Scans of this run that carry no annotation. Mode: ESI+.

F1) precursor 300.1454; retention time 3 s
# m/z 相対強度
88.109 3.2
108.911 1.6
133.856 3.6
139.045 6.6
155.070 4.4
155.955 2.8
157.093 4.4
167.970 8.2
182.089 5.6
190.060 3.4
199.176 9.6
217.975 5.2
229.150 11.9
236.182 5.2
240.143 18.6
241.100 9.0
242.244 3.0
246.040 1.9
254.164 4.9
256.021 3.3
258.130 3.0
266.207 9.9
270.125 7.1
272.068 4.8
282.122 91.7
283.037 100.0

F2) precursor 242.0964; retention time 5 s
# m/z 相対強度
110.981 5.9
128.038 17.7
135.079 64.5
137.042 6.7
138.011 3.3
141.128 9.5
153.995 5.3
158.083 6.7
162.081 6.0
182.054 68.1
195.179 6.1
196.139 24.0
198.050 9.2
199.963 29.2
201.009 10.5
210.213 12.8
219.088 6.0
223.236 12.2
224.138 100.0
225.073 64.5

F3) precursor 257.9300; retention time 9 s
# m/z 相対強度
97.128 3.4
127.020 3.5
169.966 3.9
171.187 3.3
175.186 3.7
186.202 4.2
198.161 20.8
201.971 9.5
205.036 7.9
212.252 38.8
214.266 9.0
216.257 8.1
217.215 24.0
223.261 10.5
226.227 17.0
230.234 5.4
238.119 6.5
240.228 100.0
242.945 10.5

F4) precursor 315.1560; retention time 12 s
# m/z 相対強度
71.097 8.3
95.097 2.9
98.086 5.0
121.037 2.6
124.115 3.9
125.038 2.8
133.939 7.1
152.870 3.5
170.070 5.1
174.927 10.3
177.083 7.1
180.994 19.3
184.099 7.5
187.162 26.6
197.024 2.7
208.776 4.5
226.204 14.4
227.153 19.6
230.255 6.6
232.880 3.5
241.850 6.3
254.955 14.5
256.251 28.3
257.160 37.4
258.135 4.9
258.824 6.2
269.280 11.0
271.060 20.5
272.131 6.0
278.971 19.6
282.239 25.0
288.141 3.4
297.320 100.0
298.130 9.6
298.886 8.5
305.340 14.8

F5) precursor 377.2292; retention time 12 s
# m/z 相対強度
90.898 11.1
107.872 14.6
128.953 34.0
144.063 15.9
155.913 15.3
180.952 12.0
199.953 13.3
240.917 16.0
248.882 14.4
256.891 48.0
260.861 59.0
274.888 17.3
278.851 100.0
292.874 20.6
296.864 94.1
316.823 30.2
340.823 17.3

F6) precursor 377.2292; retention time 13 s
# m/z 相対強度
118.903 3.3
123.072 6.6
135.156 3.5
165.072 5.0
181.123 7.5
189.231 3.3
218.960 3.9
231.142 7.2
245.128 4.0
249.249 4.5
251.201 8.7
253.121 3.4
254.264 4.8
257.166 3.8
272.255 5.2
276.143 7.6
278.808 30.2
290.250 5.9
297.137 3.9
301.720 4.9
303.829 5.0
314.051 3.9
315.172 7.5
316.969 28.6
319.049 20.8
319.865 5.6
327.257 5.5
329.095 10.7
331.160 13.7
333.169 5.6
335.403 4.7
336.270 5.7
342.128 12.7
350.260 23.4
358.990 100.0
360.397 17.0

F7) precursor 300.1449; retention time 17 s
# m/z 相対強度
108.069 7.4
154.191 4.1
166.981 3.6
168.097 2.6
173.102 8.3
176.886 3.3
185.171 6.4
186.090 2.1
196.073 3.6
197.100 9.3
202.072 3.0
205.162 8.4
212.225 3.9
216.262 15.0
226.240 18.1
229.117 10.2
240.961 15.5
241.731 7.6
248.234 3.6
255.835 6.5
257.191 2.1
259.173 2.2
265.020 11.7
271.116 1.9
273.085 2.6
282.261 71.0
283.335 100.0

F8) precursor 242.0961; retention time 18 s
# m/z 相対強度
102.091 3.6
109.144 5.8
110.032 20.0
115.144 5.1
121.096 10.2
140.096 4.0
142.177 10.3
142.971 7.5
156.122 10.2
165.072 17.9
171.032 12.8
182.031 89.2
182.888 10.9
184.181 14.1
197.988 9.7
201.063 8.6
203.261 4.3
206.138 67.6
218.849 22.8
223.147 49.3
224.231 59.2
225.271 100.0

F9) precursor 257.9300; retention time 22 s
# m/z 相対強度
111.101 9.1
113.108 2.0
123.120 3.8
129.156 2.8
130.005 3.6
143.125 4.4
153.140 4.1
154.150 8.7
158.188 2.6
168.163 3.7
170.221 9.4
172.154 4.4
173.034 5.3
184.172 12.2
186.214 3.7
192.953 4.9
197.212 6.1
199.104 2.3
201.258 3.7
214.939 6.0
215.913 1.9
223.182 5.9
224.162 10.4
226.169 4.4
229.156 2.5
229.982 14.5
239.014 15.1
240.251 100.0
241.198 30.8

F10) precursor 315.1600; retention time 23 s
# m/z 相対強度
73.984 3.1
84.078 3.1
94.867 3.2
115.070 11.0
143.114 2.1
156.982 6.9
180.894 3.9
182.947 2.4
185.079 7.1
187.223 38.0
210.175 5.7
212.165 12.8
216.897 7.7
219.121 10.9
225.235 3.8
227.930 5.9
234.000 3.6
239.202 2.8
240.083 8.2
254.181 14.6
255.152 8.3
255.858 5.2
256.906 28.5
258.259 14.6
259.315 14.6
267.081 9.6
269.113 21.1
271.958 4.0
273.092 9.0
274.014 5.0
279.154 16.5
280.075 9.4
287.091 3.1
295.263 11.0
296.945 100.0
298.179 24.7

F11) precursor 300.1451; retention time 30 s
# m/z 相対強度
86.106 2.0
88.107 9.2
93.046 5.0
112.066 11.6
151.028 5.8
156.880 3.1
161.181 4.9
167.789 5.4
177.098 3.5
180.077 1.4
181.167 2.7
190.011 2.0
193.185 5.4
197.123 1.3
205.990 3.2
209.837 2.4
212.110 10.3
214.151 5.7
215.039 4.9
218.195 4.1
230.212 5.1
239.987 12.4
240.930 4.9
242.124 1.1
254.197 9.8
256.230 2.4
258.995 14.8
265.172 1.5
269.992 2.2
282.106 60.5
283.094 100.0

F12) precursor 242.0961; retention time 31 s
# m/z 相対強度
106.065 1.6
186.058 0.6
196.079 0.6
201.069 1.3
242.096 100.0

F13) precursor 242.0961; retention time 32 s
# m/z 相対強度
57.977 3.9
88.095 5.8
98.006 15.7
100.137 5.1
109.066 2.7
111.150 9.9
112.118 4.6
113.013 9.6
116.084 3.5
125.948 17.8
136.998 8.3
137.925 9.1
150.041 9.0
156.913 22.7
162.935 16.0
182.162 24.7
183.073 32.9
186.099 7.9
198.975 19.8
200.000 12.6
200.899 21.6
207.126 6.7
208.040 6.5
209.020 9.6
223.195 3.5
224.077 100.0
225.131 68.0

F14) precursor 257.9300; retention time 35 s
# m/z 相対強度
89.090 5.1
107.148 14.0
123.016 9.8
125.151 23.2
128.047 5.4
139.928 17.5
141.136 3.1
142.140 6.7
165.121 5.8
167.215 3.3
173.054 16.8
184.199 26.5
186.080 29.3
188.190 18.9
189.207 9.2
196.144 13.9
196.787 22.1
197.911 24.3
214.127 19.9
216.141 32.2
217.130 7.3
221.218 11.0
240.265 100.0
241.226 64.8

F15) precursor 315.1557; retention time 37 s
# m/z 相対強度
94.994 5.9
97.996 6.8
116.048 3.8
142.864 7.0
156.918 26.0
164.076 2.9
165.108 4.8
167.133 4.6
170.891 18.7
182.105 17.3
183.051 3.6
187.070 16.7
201.066 10.0
212.196 31.6
224.969 9.5
230.203 5.6
230.850 7.7
240.931 7.7
254.191 8.9
256.183 8.8
256.951 24.9
260.773 3.8
265.318 4.9
270.267 13.8
273.087 20.6
279.150 6.0
283.098 17.9
287.276 18.7
289.117 13.1
290.921 14.4
297.277 100.0
298.105 7.7

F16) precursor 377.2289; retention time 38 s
# m/z 相対強度
91.967 8.1
128.953 18.9
133.162 7.9
166.120 9.2
202.131 7.5
202.143 7.5
204.823 8.4
254.765 9.1
256.893 28.5
260.863 51.8
274.890 14.0
278.851 100.0
292.873 18.2
296.864 80.8
311.832 9.5
314.874 14.7
316.818 21.0
334.834 13.2
336.191 10.1
340.829 24.4
358.838 9.8
360.008 7.7

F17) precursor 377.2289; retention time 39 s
# m/z 相対強度
95.009 4.4
100.073 2.1
122.990 2.9
137.022 2.8
155.189 1.8
175.120 1.7
223.203 2.0
228.953 6.2
230.167 3.1
239.102 5.2
254.245 6.1
256.958 2.4
261.216 2.1
264.789 2.3
271.044 1.9
273.032 2.5
277.180 2.2
279.001 23.8
280.762 3.5
287.925 3.2
288.980 2.6
291.769 4.6
293.000 2.2
303.269 5.3
316.916 20.1
318.657 1.9
320.991 4.7
329.151 3.0
332.933 4.2
334.010 3.8
335.201 3.6
341.807 4.4
350.028 4.8
358.945 100.0
360.117 13.4
361.150 1.8

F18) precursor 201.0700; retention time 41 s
# m/z 相対強度
87.084 12.0
89.083 14.0
100.926 11.0
113.939 14.2
139.130 5.4
141.949 14.0
145.907 12.6
158.138 10.4
158.931 7.1
160.045 100.0
183.049 78.9

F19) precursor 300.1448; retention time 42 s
# m/z 相対強度
114.122 3.8
136.983 5.6
147.014 1.6
154.139 10.1
156.944 4.8
170.127 5.7
183.231 2.6
198.156 2.4
200.150 4.4
202.187 2.1
215.157 8.0
226.193 8.8
229.164 1.4
239.036 1.9
240.082 19.5
241.009 7.5
242.115 3.6
254.124 8.6
256.179 7.1
257.223 7.3
257.966 15.8
259.028 2.5
282.317 67.1
283.203 100.0

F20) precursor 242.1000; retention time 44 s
# m/z 相対強度
106.064 0.7
201.070 0.7
242.096 100.0

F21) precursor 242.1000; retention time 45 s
# m/z 相対強度
82.931 3.3
111.028 7.2
127.104 5.7
128.845 12.6
151.181 4.1
153.082 6.6
154.144 4.8
154.949 38.5
156.033 3.0
167.096 11.3
179.888 9.2
181.075 14.6
182.102 26.9
183.214 5.2
184.121 11.7
185.177 3.3
196.200 14.6
197.125 10.8
200.780 29.9
214.183 10.5
223.154 10.8
224.135 100.0
225.195 48.4

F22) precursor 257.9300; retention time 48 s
# m/z 相対強度
88.092 5.1
106.058 6.8
126.003 6.4
126.985 2.3
127.964 2.4
142.159 4.6
144.035 3.3
151.023 2.3
156.201 11.9
171.181 3.5
172.041 3.5
173.000 3.7
184.192 2.9
197.851 54.3
199.180 5.9
214.094 11.5
214.966 5.8
217.023 13.6
220.920 6.2
225.280 9.9
230.260 8.2
239.200 3.8
240.211 100.0
241.064 39.5

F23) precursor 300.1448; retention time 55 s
# m/z 相対強度
88.118 1.4
96.002 3.2
102.109 3.0
139.021 12.0
142.967 1.8
161.000 6.8
179.208 21.8
180.125 1.4
180.955 4.1
184.103 6.4
197.198 4.0
208.088 3.2
210.135 7.0
212.084 12.0
225.889 48.9
236.280 18.2
239.147 12.5
240.113 8.4
241.118 6.5
243.212 4.8
256.108 9.4
282.270 100.0
283.248 47.8

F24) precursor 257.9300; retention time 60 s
# m/z 相対強度
98.044 8.5
98.860 5.8
125.966 18.8
136.889 16.5
153.146 4.9
155.084 6.1
159.068 8.5
171.071 5.3
173.042 5.1
177.811 9.7
183.154 2.3
184.905 3.6
186.123 47.8
194.160 20.6
197.130 16.7
198.038 26.7
211.031 5.7
213.256 12.6
214.996 30.9
216.161 4.7
226.206 22.2
230.110 12.0
239.114 21.8
240.140 79.4
241.160 100.0
241.894 9.2

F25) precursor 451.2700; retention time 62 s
# m/z 相対強度
122.999 16.4
124.937 10.4
223.243 9.4
251.227 10.1
265.163 5.6
299.150 5.3
306.909 17.0
317.282 6.9
321.363 7.5
332.656 7.6
334.249 7.3
345.359 15.4
350.433 7.2
353.105 18.6
364.337 9.1
366.038 26.8
367.058 6.6
369.127 10.7
369.998 11.1
376.313 19.9
388.121 5.3
389.024 9.5
391.045 64.3
392.953 40.8
393.900 15.2
403.229 16.0
405.389 29.8
407.320 14.8
415.237 22.3
416.173 9.4
422.238 8.8
428.082 7.8
429.680 11.6
433.168 100.0
434.178 63.6
435.111 7.8

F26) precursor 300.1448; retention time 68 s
# m/z 相対強度
90.116 1.7
122.076 5.1
125.121 5.3
126.942 3.5
136.861 1.5
141.059 10.1
164.872 5.1
167.998 12.8
170.110 3.3
183.110 3.0
198.142 4.4
199.036 11.3
201.175 1.8
211.234 1.6
213.186 11.1
229.171 2.2
236.961 6.8
238.152 5.7
238.863 6.7
240.238 1.3
241.214 8.0
242.167 9.6
255.302 4.2
264.241 4.2
280.106 5.6
283.265 100.0

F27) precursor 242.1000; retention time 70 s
# m/z 相対強度
106.065 0.8
201.070 0.6
242.096 100.0

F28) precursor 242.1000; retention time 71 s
# m/z 相対強度
81.032 7.7
97.102 20.4
110.012 4.7
142.032 5.1
151.933 10.9
158.207 13.8
166.068 12.4
169.100 6.1
176.105 3.3
181.048 15.7
183.214 13.6
186.139 15.6
207.180 22.6
214.265 7.9
223.260 3.0
224.109 53.6
225.221 100.0

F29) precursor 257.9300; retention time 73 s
# m/z 相対強度
88.997 10.9
95.113 4.8
151.975 6.1
153.002 1.6
158.037 10.8
167.114 3.4
168.090 6.3
170.183 6.2
173.192 8.1
182.943 4.2
197.246 2.2
198.071 3.5
199.036 12.4
207.076 2.0
211.850 4.2
213.042 5.4
213.993 2.1
215.000 7.3
216.203 8.2
216.952 1.3
218.235 2.4
222.960 5.4
227.950 4.7
229.034 5.2
239.015 21.2
240.081 100.0
241.179 69.1

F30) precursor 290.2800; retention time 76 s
# m/z 相対強度
106.113 3.2
115.028 2.7
127.923 3.5
128.840 2.1
135.134 2.5
152.937 1.1
157.879 4.4
162.134 1.1
166.068 3.9
166.990 11.1
169.089 17.8
186.963 1.9
190.813 1.6
192.085 5.0
203.973 2.3
205.077 6.8
218.905 1.6
226.944 16.9
230.269 2.1
231.980 9.1
244.212 5.1
244.962 1.7
248.270 5.6
250.083 3.5
255.222 1.9
262.190 3.0
270.784 2.3
273.116 100.0
273.993 2.7

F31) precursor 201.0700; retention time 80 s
# m/z 相対強度
80.962 21.6
88.115 80.0
105.110 12.0
109.135 31.1
114.109 39.9
141.026 12.5
142.022 43.7
158.838 30.5
160.037 100.0
173.087 7.1
183.177 94.8
184.167 49.3

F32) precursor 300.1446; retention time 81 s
# m/z 相対強度
114.096 2.2
142.993 2.0
159.137 1.6
162.802 11.6
172.053 3.0
196.231 12.0
200.035 2.8
212.174 21.7
236.727 5.5
240.020 10.9
241.270 15.9
242.228 4.5
254.159 10.6
256.139 18.3
280.034 4.2
282.155 79.9
283.109 100.0
283.737 6.4

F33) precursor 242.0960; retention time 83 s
# m/z 相対強度
106.065 1.9
186.059 0.6
201.070 1.4
214.090 0.6
242.096 100.0

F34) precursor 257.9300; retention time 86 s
# m/z 相対強度
89.076 19.3
124.141 2.5
126.934 3.6
153.045 8.4
154.119 6.1
165.130 6.0
168.968 5.4
170.196 20.8
171.150 11.4
172.037 6.2
196.874 6.7
198.018 40.6
199.159 20.0
200.139 14.2
208.008 13.9
210.250 9.6
215.098 31.3
229.860 15.6
240.241 100.0
241.193 70.1
242.159 20.6

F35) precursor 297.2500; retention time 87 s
# m/z 相対強度
67.085 11.3
100.999 10.5
111.038 5.3
123.895 5.1
125.169 5.0
137.063 17.5
147.089 10.8
155.075 15.6
156.077 36.5
161.148 6.9
164.820 10.5
169.064 9.1
179.067 23.5
181.043 16.7
183.152 28.7
184.977 18.5
191.115 6.7
193.150 14.7
200.249 20.1
207.229 5.5
209.049 57.3
210.175 37.9
221.268 8.1
223.063 7.6
225.107 11.4
237.263 52.5
239.157 27.7
243.194 21.6
251.316 83.6
261.251 45.8
265.284 7.2
267.269 17.9
269.130 26.6
278.725 100.0
281.164 8.0
288.228 23.9

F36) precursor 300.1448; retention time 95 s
# m/z 相対強度
116.058 3.3
134.892 3.0
141.037 3.1
147.087 5.9
168.067 4.7
185.037 9.0
189.197 2.8
195.996 6.5
200.185 4.2
212.083 23.5
236.266 22.7
238.988 12.4
241.195 28.1
242.199 16.5
250.140 2.2
264.133 8.0
268.095 9.0
282.154 96.3
283.219 100.0

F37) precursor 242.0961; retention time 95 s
# m/z 相対強度
106.065 1.6
171.113 0.6
186.058 0.5
196.080 0.7
201.069 1.6
242.096 100.0

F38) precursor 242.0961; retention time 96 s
# m/z 相対強度
81.026 6.2
86.061 1.9
99.987 5.3
102.138 10.2
111.005 4.6
130.150 3.4
154.958 8.9
155.896 3.1
183.189 7.5
184.210 9.1
185.928 15.9
198.037 11.6
200.062 2.3
201.098 5.2
206.249 5.3
208.121 4.0
211.791 2.2
224.135 100.0
224.971 11.0

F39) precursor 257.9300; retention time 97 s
# m/z 相対強度
98.975 48.0
156.175 14.9
186.059 18.5
214.955 20.4
238.880 17.7
257.933 100.0

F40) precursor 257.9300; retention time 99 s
# m/z 相対強度
138.108 5.2
156.010 6.1
158.092 15.2
169.111 5.0
184.093 4.9
186.074 12.0
188.134 5.3
198.227 9.8
199.912 4.0
211.131 2.8
213.921 9.5
215.219 3.4
216.026 14.4
222.265 4.4
226.072 2.9
229.275 10.9
230.191 26.2
240.293 100.0
241.168 49.0

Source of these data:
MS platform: LTQ Velos ETD
Sample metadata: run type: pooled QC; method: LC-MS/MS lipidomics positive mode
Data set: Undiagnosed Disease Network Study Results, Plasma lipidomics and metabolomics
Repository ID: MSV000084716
